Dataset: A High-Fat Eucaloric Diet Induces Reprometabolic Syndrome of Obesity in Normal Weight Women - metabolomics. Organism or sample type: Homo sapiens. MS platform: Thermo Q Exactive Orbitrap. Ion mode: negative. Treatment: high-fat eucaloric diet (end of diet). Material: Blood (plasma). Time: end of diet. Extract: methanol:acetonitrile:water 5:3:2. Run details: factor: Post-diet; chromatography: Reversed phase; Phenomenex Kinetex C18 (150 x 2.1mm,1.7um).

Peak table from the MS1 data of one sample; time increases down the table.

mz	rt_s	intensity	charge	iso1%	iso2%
262.070	41	5.6e4	-	-	-
140.009	41	4.6e4	-	-	-
382.113	41	4.4e4	-	-	-
248.054	41	4.3e4	-	-	-
403.069	41	3.9e4	-	-	-
155.070	41	2.8e4	-	-	-
240.021	41	2.3e4	-	-	-
171.102	41	1.4e5	-	-	-
202.048	41	1.3e5	-	-	-
310.151	41	1.3e5	-	-	-
159.102	41	1.1e5	-	-	-
238.025	41	6.7e4	-	-	-
334.126	41	5.9e4	-	-	-
127.075	41	2.3e4	-	-	-
126.055	41	2.1e4	-	-	-
130.943	41	3.8e5	-	-	-
100.932	41	2.9e5	-	-	-
143.915	41	2.2e5	-	-	-
346.011	41	2.1e5	1	12	-
381.978	41	1.8e5	-	-	-
283.994	41	1.7e5	-	-	-
304.000	41	1.5e5	-	-	-
132.899	41	1.3e5	-	-	-
153.016	41	1.3e5	-	-	-
321.966	41	1.2e5	-	-	-
159.893	41	1.2e5	-	-	-
160.892	41	1.2e5	-	-	-
150.889	41	1.2e5	-	-	-
160.935	41	9.8e4	-	-	-
331.995	41	9.7e4	-	-	-
171.048	41	8.4e4	-	-	-
120.056	41	8.4e4	-	-	-
285.003	41	7.9e4	-	-	-
241.999	41	7.4e4	-	-	-
121.030	41	6.6e4	-	-	-
283.030	41	6.6e4	-	-	-
160.061	41	6.1e4	-	-	-
323.964	41	5.2e4	-	-	-
154.927	41	5.1e4	-	-	-
205.052	41	4.9e4	-	-	-
